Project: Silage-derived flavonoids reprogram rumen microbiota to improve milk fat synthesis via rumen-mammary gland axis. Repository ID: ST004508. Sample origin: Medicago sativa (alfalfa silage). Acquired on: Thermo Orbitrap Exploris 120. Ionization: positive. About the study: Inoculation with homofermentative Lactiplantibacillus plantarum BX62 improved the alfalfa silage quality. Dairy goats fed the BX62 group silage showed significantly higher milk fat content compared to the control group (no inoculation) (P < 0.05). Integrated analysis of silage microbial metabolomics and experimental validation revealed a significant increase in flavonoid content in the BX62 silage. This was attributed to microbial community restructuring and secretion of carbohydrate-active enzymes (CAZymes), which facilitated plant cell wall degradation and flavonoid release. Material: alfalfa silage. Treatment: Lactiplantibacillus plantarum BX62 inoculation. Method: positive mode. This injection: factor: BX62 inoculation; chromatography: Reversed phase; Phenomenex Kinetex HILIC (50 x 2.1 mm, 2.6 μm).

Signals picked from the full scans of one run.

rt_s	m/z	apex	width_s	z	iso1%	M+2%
5	102.0913	6.9e6	6	-	-	-
10	70.0127	8.6e6	9	-	-	-
11	98.9753	4.1e6	4	-	-	-
13	102.0913	5.5e6	2	-	-	-
14	70.0127	7.4e6	2	-	-	-
14	102.0913	5.7e6	6	-	-	-
17	98.9753	6.2e6	6	-	-	-
18	125.0248	3.7e6	2	-	-	-
18	319.1966	3.1e6	2	1	25	-
18	145.0346	2.4e6	3	-	-	-
19	173.0294	5.9e6	3	-	-	-
19	219.1077	5.3e6	3	-	-	-
19	159.0502	4.9e6	3	-	-	-
19	245.0506	3.8e6	3	-	-	-
19	175.0451	3.3e6	3	-	-	-
19	307.0124	2.6e6	2	1	33	34
19	274.9693	1.8e6	2	-	-	-
19	273.0306	1.7e6	2	-	-	-
19	317.0171	1.5e6	2	-	-	-
19	297.9856	1.5e6	1	-	-	-
19	179.0400	6.4e6	3	1	17	15
19	244.1030	2.3e6	3	-	-	-
19	263.1340	2.1e6	2	-	-	-
19	160.0454	2.1e6	2	-	-	-
19	156.0506	1.8e6	3	-	-	-
19	137.0295	1.7e6	3	-	-	-
19	215.0402	1.7e6	3	-	-	-
19	227.0399	1.6e6	3	-	-	-
19	157.0346	1.4e6	3	-	-	-
19	90.0281	1.4e6	3	-	-	-
19	343.0212	9.5e6	2	-	-	-
19	79.0178	8.6e6	3	-	-	-
19	166.0512	8.4e6	3	1	11	11
19	162.0298	8.4e6	3	1	15	-
19	202.0561	7.3e6	3	1	19	12
19	116.9859	6.4e6	3	-	-	-
19	200.0231	5.8e6	3	1	14	-
19	182.0662	4.2e6	3	-	-	-
19	344.0223	3.9e6	2	-	-	-
19	345.0183	3.8e6	2	1	34	-
19	179.0763	3.4e6	2	-	-	-
19	141.0396	2.4e6	3	-	-	-
19	385.0316	2.3e6	2	1	40	-
19	367.0212	2.3e6	2	-	-	-
19	202.0924	2.3e6	2	-	-	-
19	84.9952	2.2e6	3	-	-	-
19	307.0627	1.7e6	2	-	-	-
19	94.5453	1.6e6	3	-	-	-
19	214.0923	1.5e6	3	-	-	-
19	175.0271	1.3e6	3	-	-	-
20	468.0237	9.2e6	2	-	-	-
20	469.0207	9.0e6	2	1	44	26
20	256.9647	8.0e6	2	-	-	-
20	382.9989	7.7e6	2	1	36	23
20	343.1089	7.2e6	2	1	33	-
20	282.0136	6.9e6	2	-	-	-
20	340.9877	6.7e6	2	-	-	-
20	482.9999	5.8e6	2	-	-	-
20	283.0000	4.8e6	2	-	-	-
20	425.0118	4.7e6	2	-	-	-
20	219.0539	4.7e6	3	-	-	-
20	484.0013	3.9e6	1	-	-	-
20	91.0446	3.9e6	3	-	-	-
20	426.0125	3.6e6	2	2	31	-
20	177.0069	3.4e6	2	-	-	-
20	398.9765	3.3e6	1	1	22	-
20	361.1194	3.1e6	2	1	35	-
20	177.0433	3.1e6	3	-	-	-
20	200.0594	3.1e6	3	-	-	-
20	427.0106	2.9e6	2	1	43	-
20	217.0746	2.9e6	3	-	-	-
20	345.0885	2.7e6	2	-	-	-
20	70.5143	2.7e6	2	-	-	-
20	277.0082	2.7e6	2	-	-	-
20	341.9894	2.7e6	1	-	-	-
20	484.9984	2.6e6	2	-	-	-
20	84.0374	2.6e6	2	-	-	-
20	91.0359	2.3e6	3	-	-	-
20	83.9984	2.2e6	2	-	-	-
20	569.0229	2.2e6	1	1	44	-
20	525.0127	2.1e6	2	-	-	-
20	158.0124	2.1e6	3	-	-	-
20	342.9849	1.9e6	2	-	-	-
20	567.0237	1.8e6	1	-	-	-
20	319.0550	1.8e6	2	-	-	-
20	301.0612	1.8e6	2	-	-	-
20	401.0098	1.7e6	1	-	-	-
20	247.0149	1.6e6	2	-	-	-
20	301.0083	1.6e6	2	-	-	-
20	527.0109	1.6e6	2	-	-	-
20	219.0905	1.6e6	3	-	-	-
20	289.0615	1.5e6	2	-	-	-
20	403.1667	1.5e6	2	-	-	-
20	160.0818	1.4e6	2	-	-	-
20	219.0183	1.4e6	2	-	-	-
20	385.0685	1.4e6	2	-	-	-
20	358.9986	1.3e6	1	-	-	-
20	117.0222	1.3e6	2	-	-	-
20	305.0382	1.3e6	2	-	-	-
20	72.0279	7.3e6	2	-	-	-
20	75.0322	6.7e6	2	-	-	-
20	102.5526	5.7e6	2	-	-	-
20	71.5295	5.6e6	2	-	-	-
20	89.5448	3.9e6	2	-	-	-
20	103.5604	3.7e6	2	-	-	-
20	315.0889	2.9e6	2	-	-	-
20	91.0141	2.2e6	2	-	-	-
20	95.0437	2.0e6	3	-	-	-
20	71.5308	2.0e6	2	-	-	-
20	72.0091	1.8e6	2	-	-	-
20	139.0179	1.8e6	3	-	-	-
20	274.9760	1.7e6	1	-	-	-
20	78.5289	1.6e6	3	-	-	-
20	92.0254	1.4e6	2	-	-	-
21	134.0448	7.4e6	1	-	-	-
21	229.1034	6.1e6	2	-	-	-
21	322.9868	5.9e6	2	1	31	37
21	215.0877	4.5e6	2	-	-	-
21	329.1046	3.3e6	2	1	33	-
21	338.9646	2.7e6	2	-	-	-
21	277.0405	2.2e6	1	-	-	-
21	141.0508	1.5e6	3	-	-	-
21	82.5404	1.5e6	3	-	-	-
21	245.0808	1.4e6	2	-	-	-
21	420.9638	1.4e6	1	-	-	-
21	263.0615	5.3e6	2	-	-	-
21	351.0778	4.1e6	1	-	-	-
21	115.0866	3.8e6	2	-	-	-
21	316.0364	3.3e6	1	-	-	-
21	341.0390	2.0e6	1	-	-	-
21	294.9296	1.6e6	1	-	-	-
21	218.0332	1.5e6	1	-	-	-
21	122.5370	1.5e6	3	-	-	-
21	172.0454	4.6e6	4	-	-	-
21	271.0069	3.4e6	2	-	-	-
21	158.0299	3.2e6	2	-	-	-
21	376.9296	2.6e6	2	-	-	-
21	253.9915	2.3e6	2	-	-	-
21	98.5319	2.2e6	1	-	-	-
21	249.0285	2.2e6	2	-	-	-
21	291.9475	1.4e6	1	-	-	-
21	217.0492	1.3e6	2	-	-	-
22	171.0531	6.8e6	3	-	-	-
22	114.8930	6.8e6	2	-	-	-
22	270.9621	3.4e6	2	-	-	-
22	253.0074	1.5e6	2	-	-	-
22	307.0431	1.5e6	2	-	-	-
22	185.0688	6.7e6	4	-	-	-
22	209.9568	4.9e6	2	-	-	-
22	151.9511	4.7e6	2	-	-	-
22	247.9126	4.0e6	2	-	-	-
22	234.9173	2.4e6	2	-	-	-
22	308.9632	2.1e6	2	-	-	-
22	344.9995	2.0e6	2	-	-	-
22	300.9049	1.9e6	2	-	-	-
22	138.9383	1.8e6	2	-	-	-
22	324.9496	1.8e6	2	-	-	-
22	306.9497	1.6e6	2	-	-	-
22	242.9672	1.5e6	2	-	-	-
22	332.8946	1.5e6	2	-	-	-
22	406.9404	1.3e6	2	-	-	-
22	212.9564	1.2e6	2	-	-	-
22	179.9825	6.8e6	2	-	-	-
22	223.0246	6.8e6	2	-	-	-
22	396.9819	3.5e6	2	-	-	-
22	378.9823	2.8e6	2	-	-	-
22	168.9488	2.6e6	2	-	-	-
22	273.1214	1.9e6	2	-	-	-
22	354.9601	1.9e6	2	-	-	-
22	286.9933	1.8e6	2	-	-	-
22	383.9867	1.7e6	2	-	-	-
22	293.9544	1.6e6	2	-	-	-
22	167.9649	1.3e6	2	-	-	-
23	198.0527	9.1e6	2	-	-	-
23	191.0317	6.4e6	2	-	-	-
23	222.0198	5.7e6	2	-	-	-
23	241.9650	4.0e6	2	-	-	-
23	365.9869	2.9e6	2	-	-	-
23	399.0092	2.8e6	2	-	-	-
23	231.9885	2.7e6	2	-	-	-
23	336.9607	2.7e6	2	-	-	-
23	393.0337	1.3e6	2	-	-	-
23	195.0862	8.3e6	2	-	-	-
23	212.0685	5.7e6	2	-	-	-
23	279.0478	4.1e6	4	-	-	-
23	204.0092	4.0e6	3	-	-	-
23	161.0210	2.2e6	2	-	-	-
23	309.0588	2.1e6	5	-	-	-
23	349.1094	2.1e6	3	-	-	-
23	127.0389	1.6e6	2	-	-	-
23	260.0531	1.4e6	3	-	-	-
23	106.0862	1.4e6	3	-	-	-
24	319.1058	8.8e6	2	-	-	-
24	183.0555	7.5e6	2	-	-	-
24	471.1561	6.4e6	3	1	30	-
24	295.0873	4.7e6	3	-	-	-
24	392.1405	4.5e6	2	-	-	-
24	168.0421	4.3e6	3	-	-	-
24	186.0611	3.4e6	4	-	-	-
24	303.1107	3.4e6	2	-	-	-
24	341.1562	3.3e6	1	-	-	-
24	241.1030	2.8e6	1	-	-	-
24	193.9979	2.7e6	2	-	-	-
24	274.1053	2.3e6	2	-	-	-
24	313.1527	2.2e6	2	-	-	-
24	99.0421	1.9e6	1	-	-	-
24	213.0722	1.8e6	2	-	-	-
24	226.5842	1.7e6	2	-	-	-
24	354.0800	1.6e6	1	-	-	-
24	150.5591	1.4e6	3	-	-	-
24	151.0568	1.4e6	3	-	-	-
24	244.1033	6.6e6	2	-	-	-
24	343.1714	6.6e6	1	-	-	-
24	78.5288	6.5e6	2	-	-	-
24	394.1560	6.2e6	2	-	-	-
24	256.1028	4.8e6	2	-	-	-
24	218.0872	4.7e6	2	-	-	-
24	240.1082	4.5e6	2	-	-	-
24	387.1438	4.1e6	1	-	-	-
24	420.1717	4.0e6	1	-	-	-
24	369.1242	3.9e6	2	-	-	-
24	269.1350	3.7e6	2	-	-	-
24	216.0717	3.6e6	2	-	-	-
24	315.1403	3.3e6	1	-	-	-
24	370.1815	3.2e6	1	-	-	-
24	155.0551	3.1e6	2	-	-	-
24	202.0740	3.0e6	1	-	-	-
24	246.0995	3.0e6	1	-	-	-
24	346.2447	2.5e6	3	-	-	-
24	255.1195	2.4e6	4	-	-	-
24	283.1508	2.4e6	2	-	-	-
24	385.1025	2.3e6	2	-	-	-
24	290.1088	2.2e6	3	-	-	-
24	384.1980	2.1e6	1	-	-	-
24	334.1170	2.0e6	2	-	-	-
24	465.1756	1.9e6	1	-	-	-
24	411.1354	1.9e6	6	-	-	-
24	257.0812	1.7e6	1	-	-	-
24	395.0952	1.7e6	3	-	-	-
24	422.1516	1.7e6	1	-	-	-
24	252.0948	1.6e6	1	-	-	-
24	270.0936	1.6e6	2	-	-	-
24	240.0379	1.5e6	3	-	-	-
24	293.0545	9.0e6	3	-	-	-
24	191.0227	7.8e6	2	-	-	-
24	244.0494	5.8e6	2	-	-	-
24	91.0446	5.4e6	2	-	-	-
24	214.0389	5.4e6	2	-	-	-
24	86.5176	4.9e6	3	-	-	-
24	205.0558	4.6e6	2	-	-	-
24	232.1029	4.5e6	3	-	-	-
24	263.0530	3.6e6	3	-	-	-
24	219.0716	3.5e6	2	-	-	-
24	271.0966	3.2e6	2	-	-	-
24	230.0872	3.1e6	2	-	-	-
24	82.0394	3.0e6	3	-	-	-
24	87.5341	3.0e6	2	-	-	-
24	386.2143	3.0e6	1	-	-	-
24	285.1122	3.0e6	3	-	-	-
24	307.0884	2.9e6	2	-	-	-
24	365.0853	2.8e6	4	-	-	-
24	159.0328	2.8e6	3	-	-	-
24	400.0683	2.7e6	1	-	-	-
24	274.1139	2.5e6	2	-	-	-
24	248.0805	2.4e6	2	-	-	-
24	107.0309	2.1e6	2	-	-	-
24	95.5229	2.1e6	3	-	-	-
24	438.1289	2.1e6	4	-	-	-
24	357.1872	2.0e6	1	-	-	-
24	218.0334	2.0e6	2	-	-	-
24	188.0231	2.0e6	4	-	-	-
24	410.1337	2.0e6	1	-	-	-
24	273.1117	1.9e6	2	-	-	-
24	363.1443	1.9e6	2	-	-	-
24	228.0720	1.9e6	1	-	-	-
24	424.1678	1.9e6	2	-	-	-
24	112.0279	1.8e6	2	-	-	-
24	336.0959	1.8e6	1	-	-	-
24	180.0996	1.8e6	1	-	-	-
24	367.1091	1.8e6	3	-	-	-
24	262.0600	1.7e6	1	-	-	-
24	345.1505	1.5e6	1	-	-	-
24	96.0418	1.5e6	1	-	-	-
24	289.1068	1.5e6	2	-	-	-
24	487.1345	1.4e6	2	-	-	-
24	337.0981	1.4e6	3	-	-	-
24	332.2296	1.4e6	2	-	-	-
24	334.1352	1.3e6	4	-	-	-
24	234.5732	1.2e6	2	-	-	-
25	219.1086	9.0e6	4	-	-	-
25	289.2123	8.9e6	2	-	-	-
25	216.0542	8.0e6	2	-	-	-
25	246.0650	7.8e6	2	1	26	-
25	98.9752	6.1e6	3	-	-	-
25	146.1175	6.0e6	3	-	-	-
25	353.1296	4.7e6	2	-	-	-
25	351.0695	4.6e6	3	-	-	-
25	145.0991	4.5e6	3	-	-	-
25	189.0608	4.4e6	2	-	-	-
25	99.0334	4.1e6	3	-	-	-
25	233.0505	3.9e6	5	-	-	-
25	221.0333	3.7e6	2	-	-	-
25	331.1718	3.4e6	2	-	-	-
25	276.1291	3.3e6	1	-	-	-
25	158.9963	3.3e6	3	-	-	-
25	440.1454	3.1e6	1	-	-	-
25	232.0488	3.1e6	2	-	-	-
25	249.0821	3.0e6	1	-	-	-
25	108.0388	2.8e6	3	-	-	-
25	289.1873	2.8e6	3	-	-	-
25	369.1072	2.8e6	1	-	-	-
25	353.1835	2.7e6	2	-	-	-
25	383.0860	2.6e6	2	-	-	-
25	264.0752	2.4e6	2	-	-	-
25	203.0316	2.3e6	3	-	-	-
25	146.0924	2.3e6	2	-	-	-
25	235.1026	2.3e6	1	-	-	-
25	304.1246	2.2e6	3	-	-	-
25	408.1716	2.2e6	2	-	-	-
25	388.2293	2.2e6	1	-	-	-
25	263.0613	2.2e6	2	-	-	-
25	311.0654	2.1e6	2	-	-	-
25	323.1945	2.0e6	1	-	-	-
25	161.0477	2.0e6	2	-	-	-
25	323.0646	2.0e6	2	-	-	-
25	177.0606	1.9e6	1	-	-	-
25	213.0636	1.9e6	3	-	-	-
25	303.2279	1.9e6	1	-	-	-
25	360.2242	1.8e6	2	-	-	-
25	175.5596	1.8e6	2	-	-	-
25	248.1989	1.7e6	4	-	-	-
25	306.0861	1.7e6	2	-	-	-
25	163.0438	1.7e6	1	-	-	-
25	292.1070	1.7e6	1	-	-	-
25	96.0330	1.7e6	2	-	-	-
25	332.1016	1.6e6	2	-	-	-
25	167.0521	1.6e6	6	-	-	-
25	183.1127	1.4e6	9	-	-	-
25	215.0401	1.4e6	2	-	-	-
25	338.1120	1.4e6	3	-	-	-
25	375.1442	1.4e6	2	-	-	-
25	187.1077	1.4e6	6	-	-	-
25	517.1443	1.3e6	2	-	-	-
25	251.0433	1.3e6	2	-	-	-
25	78.5202	6.8e6	2	-	-	-
25	205.0384	5.5e6	2	-	-	-
25	87.5254	5.1e6	2	-	-	-
25	255.0743	4.2e6	3	-	-	-
25	126.0663	3.5e6	5	-	-	-
25	174.1124	3.3e6	6	-	-	-
25	322.1175	3.3e6	2	-	-	-
25	219.1340	3.3e6	3	-	-	-
25	377.1597	2.6e6	2	-	-	-
25	219.0178	2.6e6	2	-	-	-
25	402.1914	2.6e6	1	-	-	-
25	160.0967	2.5e6	6	-	-	-
25	290.1449	2.5e6	2	-	-	-
25	273.1923	2.4e6	3	-	-	-
25	235.0480	2.4e6	6	-	-	-
25	404.2075	2.3e6	1	-	-	-
25	251.0796	2.2e6	2	-	-	-
25	306.1226	2.1e6	2	-	-	-
25	279.0388	1.8e6	3	-	-	-
25	347.1490	1.7e6	1	-	-	-
25	331.0429	1.5e6	3	-	-	-
25	259.0965	1.4e6	2	-	-	-
25	146.5386	1.3e6	3	-	-	-
25	341.0761	1.3e6	1	-	-	-
25	236.1493	1.3e6	7	-	-	-
25	175.1077	7.0e6	3	-	-	-
25	203.1502	7.0e6	20	-	-	-
25	336.1331	5.9e6	2	-	-	-
25	418.2225	5.7e6	2	-	-	-
25	217.1290	4.2e6	3	-	-	-
25	320.1015	4.0e6	3	-	-	-
25	402.2454	3.7e6	2	-	-	-
25	416.2072	3.5e6	2	-	-	-
25	278.0911	3.5e6	2	-	-	-
25	275.0530	3.2e6	4	-	-	-
25	170.0578	3.0e6	2	-	-	-
25	231.0268	2.9e6	5	-	-	-
25	241.1548	2.8e6	9	-	-	-
25	320.1560	2.5e6	2	-	-	-
25	208.0138	2.5e6	2	-	-	-
25	202.0823	2.3e6	4	-	-	-
25	454.1603	2.2e6	2	-	-	-
25	231.0178	1.9e6	2	-	-	-
25	216.0902	1.8e6	2	-	-	-
25	356.2184	1.7e6	3	-	-	-
25	352.1274	1.5e6	4	-	-	-
25	246.1450	1.5e6	4	-	-	-
25	285.0846	1.3e6	6	-	-	-
25	276.0304	1.3e6	5	-	-	-
26	220.0370	9.0e6	3	-	-	-
26	301.1434	6.3e6	2	-	-	-
26	247.1290	5.8e6	5	-	-	-
26	133.0316	5.4e6	3	-	-	-
26	495.2231	3.5e6	2	-	-	-
26	391.1745	3.3e6	3	-	-	-
26	255.1452	3.1e6	21	-	-	-
